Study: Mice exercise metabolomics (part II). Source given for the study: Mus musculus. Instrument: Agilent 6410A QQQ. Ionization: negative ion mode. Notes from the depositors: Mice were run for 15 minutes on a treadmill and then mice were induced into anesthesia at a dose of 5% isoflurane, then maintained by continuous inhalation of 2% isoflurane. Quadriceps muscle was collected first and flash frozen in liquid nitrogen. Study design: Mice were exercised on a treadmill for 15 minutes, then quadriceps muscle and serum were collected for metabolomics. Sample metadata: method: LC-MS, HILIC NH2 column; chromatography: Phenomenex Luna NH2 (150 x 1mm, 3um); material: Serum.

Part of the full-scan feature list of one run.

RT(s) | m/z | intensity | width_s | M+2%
178 | 480.310 | 3.1e4 | 8 | 6
178 | 821.537 | 6.1e3 | 9 | -
179 | 524.279 | 8.4e4 | 8 | 13
179 | 890.637 | 7.5e3 | 10 | 27
179 | 193.071 | 7.3e3 | 34 | -
179 | 473.282 | 6.1e3 | 7 | 9
180 | 207.070 | 1.2e4 | 178 | -
180 | 436.284 | 1.2e4 | 8 | 7
180 | 478.295 | 9.3e3 | 8 | -
181 | 888.625 | 9.8e3 | 10 | -
181 | 500.279 | 8.4e3 | 8 | -
182 | 421.227 | 1.0e5 | 7 | 9
182 | 795.526 | 5.5e3 | 8 | -
182 | 465.307 | 5.2e3 | 8 | 20
183 | 476.279 | 5.3e3 | 10 | -
184 | 773.535 | 3.0e4 | 10 | -
184 | 452.279 | 1.6e4 | 10 | 7
184 | 771.518 | 9.7e3 | 12 | -
184 | 243.063 | 8.6e3 | 32 | -
184 | 769.506 | 5.9e3 | 11 | -
186 | 747.520 | 2.4e5 | 10 | 13
187 | 745.504 | 3.2e4 | 10 | -
187 | 805.482 | 4.5e3 | 11 | -
188 | 721.503 | 1.8e4 | 10 | 13
189 | 719.487 | 8.6e3 | 10 | -
190 | 293.180 | 1.9e4 | 8 | 8
193 | 279.039 | 1.9e4 | 29 | 40
193 | 279.164 | 1.5e4 | 9 | 7
193 | 309.175 | 5.6e3 | 8 | -
193 | 247.042 | 4.4e3 | 53 | -
195 | 339.200 | 2.1e4 | 10 | 7
198 | 265.148 | 4.6e4 | 9 | 7
198 | 266.149 | 5.9e3 | 12 | -
200 | 325.184 | 1.4e5 | 10 | 7
200 | 569.253 | 4.5e3 | 9 | -
205 | 311.169 | 1.6e5 | 10 | 7
205 | 248.973 | 7.3e3 | 49 | -
205 | 183.012 | 4.5e3 | 17 | -
206 | 217.032 | 2.1e4 | 62 | -
207 | 215.033 | 6.1e4 | 62 | -
207 | 239.068 | 6.1e3 | 8 | -
208 | 337.310 | 5.5e3 | 13 | -
209 | 175.044 | 1.3e4 | 176 | -
211 | 297.153 | 4.5e4 | 11 | 6
212 | 311.294 | 8.5e3 | 9 | 6
215 | 499.364 | 6.2e3 | 14 | 13
215 | 355.265 | 4.9e3 | 9 | -
216 | 297.279 | 4.3e3 | 16 | -
217 | 365.216 | 5.7e3 | 16 | -
217 | 914.580 | 5.7e3 | 20 | -
218 | 309.280 | 2.7e4 | 13 | -
219 | 331.263 | 1.9e4 | 13 | -
219 | 332.266 | 4.9e3 | 10 | -
220 | 363.210 | 1.2e4 | 14 | -
221 | 909.552 | 1.7e5 | 19 | -
221 | 307.264 | 1.5e4 | 16 | -
222 | 327.234 | 3.1e5 | 14 | -
222 | 911.564 | 9.4e4 | 18 | 18
223 | 329.248 | 9.2e4 | 15 | -
223 | 907.535 | 8.5e3 | 21 | -
225 | 885.553 | 8.3e5 | 17 | 25
225 | 283.265 | 3.4e5 | 15 | 2
228 | 883.535 | 4.9e4 | 16 | -
228 | 943.509 | 5.1e3 | 37 | -
229 | 305.248 | 3.5e4 | 15 | -
229 | 339.209 | 4.4e3 | 14 | -
230 | 303.234 | 2.0e5 | 11 | -
230 | 881.519 | 1.9e4 | 15 | -
230 | 317.227 | 4.8e3 | 12 | 49
231 | 281.250 | 8.6e5 | 11 | -
232 | 269.249 | 2.1e4 | 11 | -
233 | 861.550 | 3.9e4 | 12 | -
233 | 301.218 | 3.7e4 | 11 | -
233 | 857.519 | 3.3e4 | 11 | -
233 | 859.532 | 1.7e4 | 12 | -
235 | 837.549 | 2.5e4 | 11 | 13
235 | 216.037 | 4.7e3 | 60 | -
236 | 279.234 | 4.8e5 | 12 | -
236 | 835.534 | 3.8e4 | 11 | -
236 | 89.026 | 5.9e3 | 42 | -
237 | 833.519 | 2.0e4 | 12 | -
238 | 267.233 | 1.0e4 | 14 | -
238 | 351.221 | 5.8e3 | 13 | 12
239 | 255.234 | 1.1e6 | 13 | 2
239 | 807.504 | 4.5e3 | 14 | -
241 | 277.218 | 2.5e4 | 15 | -
241 | 809.518 | 9.0e3 | 14 | 14
244 | 297.244 | 4.3e3 | 19 | -
245 | 253.218 | 9.5e4 | 16 | -
245 | 310.127 | 2.5e4 | 22 | -
248 | 241.218 | 1.6e4 | 17 | 3
249 | 366.109 | 7.1e3 | 22 | -
251 | 367.106 | 3.0e4 | 22 | -
251 | 251.202 | 4.1e3 | 18 | -
255 | 157.037 | 4.9e3 | 38 | -
256 | 897.317 | 4.2e3 | 74 | -
257 | 227.202 | 3.6e4 | 17 | -
257 | 239.129 | 7.2e3 | 17 | -
260 | 895.319 | 5.2e3 | 75 | -
260 | 509.289 | 4.3e3 | 20 | -
263 | 166.038 | 1.0e4 | 65 | -
265 | 172.991 | 4.4e3 | 14 | -
273 | 283.114 | 1.6e4 | 63 | -
278 | 299.091 | 5.1e3 | 64 | -
282 | 89.043 | 7.6e3 | 61 | -
283 | 261.132 | 5.7e3 | 50 | -
285 | 130.063 | 2.2e5 | 59 | -
285 | 199.171 | 5.9e3 | 22 | -
286 | 88.041 | 1.8e5 | 61 | -
291 | 131.065 | 1.3e4 | 61 | -
291 | 472.178 | 9.0e3 | 59 | -
291 | 112.052 | 7.0e3 | 60 | -
291 | 690.316 | 5.7e3 | 42 | -
298 | 116.072 | 1.5e4 | 42 | -
303 | 291.168 | 8.8e3 | 29 | -
306 | 188.021 | 7.3e3 | 95 | -
309 | 329.151 | 4.2e3 | 22 | -
310 | 293.176 | 1.8e4 | 24 | 3
311 | 196.075 | 6.2e3 | 37 | -
313 | 146.083 | 8.2e3 | 38 | -
314 | 179.057 | 1.1e4 | 45 | -
316 | 164.072 | 3.4e4 | 28 | -
318 | 114.057 | 1.2e4 | 36 | -
321 | 203.083 | 1.2e4 | 25 | -
325 | 171.140 | 5.7e3 | 29 | -
326 | 242.081 | 6.6e3 | 24 | -
328 | 248.973 | 6.0e3 | 93 | -
329 | 292.073 | 6.6e3 | 24 | -
331 | 249.037 | 4.4e3 | 29 | -
332 | 148.045 | 9.1e3 | 21 | -
335 | 139.008 | 6.2e3 | 12 | -
336 | 978.980 | 1.5e4 | 7 | -
336 | 119.035 | 9.7e3 | 6 | -
337 | 377.086 | 3.9e4 | 49 | -
340 | 292.077 | 6.3e3 | 6 | -
340 | 872.639 | 4.4e3 | 29 | -
341 | 378.090 | 5.8e3 | 47 | -
342 | 379.085 | 1.5e4 | 52 | -
345 | 955.972 | 4.1e4 | 146 | 35
345 | 996.012 | 2.6e4 | 3 | -
345 | 978.979 | 1.7e4 | 3 | -
345 | 805.985 | 1.6e4 | 4 | -
345 | 119.036 | 1.2e4 | 4 | -
346 | 980.017 | 5.0e4 | 254 | -
349 | 882.528 | 1.3e4 | 21 | -
349 | 848.545 | 6.6e3 | 22 | -
350 | 157.124 | 2.9e4 | 15 | 2
350 | 880.514 | 1.5e4 | 23 | -
352 | 135.032 | 1.9e4 | 34 | -
359 | 255.234 | 7.1e3 | 153 | -
362 | 856.511 | 4.9e3 | 29 | -
363 | 834.531 | 5.1e5 | 24 | 24
366 | 892.488 | 5.0e3 | 32 | -
372 | 832.514 | 1.9e4 | 15 | -
373 | 810.530 | 4.1e4 | 13 | -
373 | 820.516 | 7.2e3 | 14 | -
374 | 812.544 | 2.4e4 | 14 | 26
376 | 830.499 | 7.4e3 | 13 | -
377 | 791.517 | 5.2e3 | 7 | -
380 | 806.499 | 7.5e4 | 14 | 26
380 | 599.321 | 2.5e4 | 13 | 8
380 | 791.536 | 5.0e3 | 6 | -
382 | 143.109 | 7.1e3 | 14 | -
384 | 788.545 | 1.2e5 | 14 | 13
386 | 130.055 | 2.3e4 | 59 | -
387 | 786.530 | 5.2e4 | 13 | -
388 | 782.497 | 4.5e3 | 12 | -
389 | 619.290 | 1.7e4 | 13 | -
391 | 848.544 | 2.3e4 | 13 | 22
391 | 247.042 | 1.6e4 | 34 | -
392 | 261.058 | 4.4e3 | 35 | -
397 | 329.192 | 1.5e4 | 11 | 10
397 | 760.514 | 1.0e4 | 13 | -
397 | 824.546 | 4.4e3 | 13 | 24
400 | 243.046 | 6.7e3 | 11 | -
402 | 207.070 | 1.1e4 | 139 | -
409 | 129.093 | 4.8e3 | 11 | -
410 | 145.088 | 6.7e3 | 9 | -
411 | 175.044 | 1.5e4 | 138 | -
411 | 175.093 | 4.4e3 | 7 | -
427 | 321.095 | 9.6e3 | 9 | 12
428 | 182.014 | 8.5e4 | 10 | 6
428 | 149.987 | 8.4e3 | 10 | -
435 | 267.074 | 3.1e4 | 50 | -
435 | 303.051 | 6.3e3 | 50 | 38
436 | 115.077 | 8.3e3 | 10 | -
436 | 173.094 | 5.6e3 | 27 | -
438 | 139.985 | 5.1e3 | 19 | -
443 | 248.973 | 6.0e3 | 76 | -
450 | 242.176 | 3.8e4 | 12 | 2
450 | 483.117 | 4.5e3 | 41 | -
451 | 278.152 | 5.3e3 | 11 | 36
456 | 180.066 | 4.8e4 | 25 | -
460 | 247.041 | 1.8e4 | 50 | -
460 | 539.138 | 1.2e4 | 81 | 38
461 | 249.037 | 8.1e3 | 37 | -
462 | 261.057 | 4.5e3 | 53 | -
464 | 981.019 | 1.2e4 | 253 | -
468 | 181.966 | 5.2e3 | 13 | -
473 | 286.978 | 6.9e3 | 15 | -
